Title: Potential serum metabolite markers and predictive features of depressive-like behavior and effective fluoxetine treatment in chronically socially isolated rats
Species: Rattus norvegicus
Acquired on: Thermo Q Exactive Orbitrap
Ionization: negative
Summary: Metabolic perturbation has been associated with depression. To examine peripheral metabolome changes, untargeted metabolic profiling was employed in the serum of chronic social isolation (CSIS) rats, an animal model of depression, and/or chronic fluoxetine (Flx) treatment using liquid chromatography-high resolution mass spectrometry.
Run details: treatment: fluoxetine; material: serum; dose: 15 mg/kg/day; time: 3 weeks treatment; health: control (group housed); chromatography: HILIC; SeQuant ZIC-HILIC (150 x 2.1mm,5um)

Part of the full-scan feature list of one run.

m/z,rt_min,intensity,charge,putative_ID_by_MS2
89.0250,0.32,5.7e6,-,
240.9792,0.85,5.2e7,1,
265.1479,0.85,3.3e7,1,
293.1791,0.85,2.3e7,1,C14H29O4S-
279.1634,0.85,7.5e6,-,
309.1738,0.85,2.6e6,-,
337.2052,0.85,9.0e5,-,
151.0411,0.91,2.4e7,-,
161.0230,0.91,1.5e7,1,C7H4F3O-
375.0521,0.91,7.7e5,-,
325.1843,0.96,3.8e6,-,C18H29O3S-
311.1687,0.96,3.0e6,-,C17H27O3S-
339.1997,0.96,9.7e5,-,
129.0571,1.01,1.2e7,-,
89.0251,1.01,9.2e6,1,
112.9870,1.01,7.4e6,-,
137.0256,1.01,3.4e6,-,
201.0565,1.01,2.8e6,-,
131.0726,1.01,2.4e6,-,
165.0566,1.01,2.2e6,-,
351.2177,1.01,1.9e6,-,
335.2229,1.01,1.7e6,-,
159.0673,1.01,1.4e6,-,
181.0879,1.01,1.4e6,1,
367.2127,1.01,1.3e6,-,
91.0043,1.01,7.7e5,-,
297.1529,1.01,7.1e5,-,
453.2860,1.01,6.0e5,-,
149.9956,1.07,2.5e6,-,
197.8086,1.07,1.9e6,-,
195.8116,1.07,1.5e6,-,
199.8057,1.07,8.9e5,-,
185.1192,1.18,2.8e6,1,
311.2229,1.18,6.2e5,-,
201.0566,1.24,2.3e6,-,
335.2230,1.24,1.3e6,-,
281.0124,1.24,7.8e5,1,
61.9882,1.30,2.7e6,-,
240.9793,1.35,7.8e7,1,
161.0230,1.35,6.8e6,1,
229.1449,1.35,1.9e6,-,
187.0984,1.35,1.6e6,-,
103.0411,1.41,4.3e7,1,
129.0571,1.41,2.4e7,1,
137.0256,1.41,6.4e6,-,
117.0571,1.41,6.1e6,-,
165.0566,1.41,3.5e6,-,
158.0833,1.41,2.3e6,-,
145.0518,1.41,2.0e6,-,
131.0726,1.41,1.9e6,-,
293.1792,1.47,5.2e6,-,C14H29O4S-
161.0465,1.47,2.4e6,-,
230.9971,1.52,5.8e8,-,
151.0410,1.52,9.2e7,-,
178.0518,1.52,5.4e7,1,
265.1476,1.52,8.4e6,-,
192.0673,1.52,4.3e6,-,
161.0829,1.52,1.2e6,-,
159.0672,1.52,1.0e6,-,
144.0677,1.52,6.2e5,-,
89.0250,1.57,7.6e8,1,
201.0235,1.57,6.8e7,-,
112.9870,1.57,5.5e7,-,
153.0205,1.57,4.0e7,-,
90.0284,1.57,2.5e7,-,
147.0674,1.57,4.4e6,-,
189.0777,1.57,2.0e6,-,
187.0427,1.57,1.1e6,1,
325.1840,1.57,1.0e6,-,
116.9085,1.57,8.5e5,-,
311.1686,1.57,8.5e5,-,
118.9055,1.57,7.9e5,-,
99.0462,1.57,7.8e5,-,
131.0362,1.63,9.3e6,-,
239.9976,1.63,8.5e6,1,
175.0620,1.63,4.8e6,-,
115.0414,1.63,4.0e6,1,
87.0094,1.63,1.4e6,-,
160.0414,1.63,1.2e6,-,
295.1297,1.63,1.1e6,-,
87.0458,1.68,4.3e6,-,
343.0856,1.68,2.0e6,-,
61.9882,1.68,1.3e6,-,
204.0671,1.68,1.0e6,-,
115.0414,1.74,9.7e5,-,
225.0443,1.74,6.3e5,-,
218.1038,1.79,2.9e7,-,
133.0519,1.79,2.2e7,1,
173.9875,1.79,4.0e6,-,
129.0207,1.79,3.4e6,1,
281.0989,1.79,2.0e6,-,
204.9817,1.79,1.5e6,-,
89.0250,1.85,1.1e8,1,
333.0075,1.85,1.6e6,1,C15H9O7S-
61.9883,1.85,1.5e6,-,
188.0935,1.85,8.3e5,-,
321.0436,1.90,1.4e6,1,
73.0294,1.90,8.4e5,1,
89.0250,1.95,1.3e8,1,
241.0832,1.95,8.8e5,-,
359.1095,1.95,6.4e5,-,
117.0160,2.01,9.5e5,-,
117.0207,2.06,1.3e8,1,
235.0462,2.06,4.1e6,1,
90.0283,2.06,2.7e6,-,
74.0329,2.06,1.7e6,-,
73.0296,2.17,2.2e7,1,
75.0089,2.17,9.6e5,1,
250.0721,2.17,7.9e5,1,
90.0284,2.22,1.8e6,-,
116.0367,2.22,1.2e6,1,
73.0296,2.28,7.6e6,-,
178.8812,2.28,6.3e5,-,
157.9019,2.28,5.9e5,-,
211.0288,2.33,8.6e6,1,
161.0466,2.33,1.9e6,1,C6H9O5-
181.0515,2.39,3.1e6,1,
242.9969,2.39,2.0e6,-,
222.0810,2.39,1.4e6,-,
188.0031,2.50,4.5e6,-,
160.0625,2.55,1.9e6,1,
87.0093,2.61,5.2e6,1,
607.4216,2.61,1.5e6,1,
115.0050,2.61,9.0e5,1,
233.0127,2.61,6.1e5,1,C8H9O6S-
273.0727,2.67,6.2e5,1,
142.0520,2.67,5.9e5,1,
579.3905,2.72,5.0e6,1,C33H55O8-
204.9817,2.72,1.4e6,-,C6H5O6S-
61.9882,2.78,2.3e6,-,
165.0236,2.78,2.1e6,1,
133.0519,2.78,1.8e6,1,
217.0180,2.78,1.2e6,1,C8H9O5S-
89.0250,2.83,4.4e7,-,
337.0540,2.83,2.0e6,1,
551.3585,2.83,1.5e6,1,
273.0075,2.89,2.0e7,1,
242.9969,2.89,6.2e6,1,C9H7O6S-
226.0184,2.89,6.1e6,1,
84.9516,2.89,9.7e5,-,
119.0514,2.89,8.4e5,1,
128.0366,2.94,3.2e7,1,
182.0468,2.94,2.4e6,1,
82.9545,2.94,2.0e6,-,
193.0511,2.94,1.6e6,1,
257.0780,2.94,1.3e6,1,
134.0503,2.94,8.5e5,-,
149.9955,2.94,6.9e5,-,
138.0572,2.94,5.7e5,1,
239.9975,3.00,2.3e6,1,C9H6NO5S-
161.0466,3.00,1.2e6,1,
215.1043,3.00,1.1e6,1,C9H16N2O4 [M-H]-
179.0028,3.00,1.1e6,1,
160.0447,3.00,9.0e5,-,
514.0115,3.00,7.5e5,1,
160.0413,3.00,7.5e5,-,
268.9972,3.00,7.2e5,1,
315.0478,3.05,7.9e5,1,
103.0047,3.16,1.0e6,-,
245.0125,3.21,8.5e6,1,
110.9771,3.27,2.3e6,-,
89.0251,3.32,2.8e7,-,
126.9063,3.38,4.2e7,-,
217.0528,3.38,6.4e5,-,
242.9969,3.43,6.4e6,1,
297.0977,3.43,3.8e6,1,
89.0250,3.48,9.8e7,1,
119.0362,3.48,9.6e7,1,
128.0366,3.48,1.6e7,1,
246.9918,3.48,1.5e7,1,
226.0184,3.48,1.0e7,1,
261.0072,3.48,6.8e6,1,
117.0207,3.48,6.1e6,1,
120.0396,3.48,4.3e6,-,
73.0296,3.48,3.1e6,1,
133.0518,3.48,2.8e6,1,
129.0570,3.48,1.6e6,1,
197.0323,3.48,1.4e6,-,
103.0411,3.48,1.2e6,-,
333.0074,3.48,1.1e6,-,
115.0050,3.48,1.1e6,-,
621.4009,3.48,1.0e6,1,
161.0465,3.48,9.9e5,1,
149.9955,3.48,9.6e5,-,
160.0447,3.48,9.4e5,-,
126.9371,3.48,9.2e5,-,
160.0625,3.48,8.2e5,-,
253.0353,3.48,8.0e5,1,
75.0089,3.48,7.4e5,-,
225.0882,3.48,7.4e5,-,
181.0515,3.48,6.4e5,-,
498.2892,3.48,6.2e5,1,
323.0594,3.48,5.9e5,-,
115.0414,3.48,5.8e5,-,
216.9817,3.54,3.8e8,1,
87.0093,3.54,2.4e7,1,
137.0255,3.54,2.1e7,1,
61.9882,3.54,9.7e6,-,
275.0230,3.54,6.4e6,1,Dihydro-ferulic acid sulfate; C10H12O7S [M-H]-
167.0358,3.54,3.3e6,1,
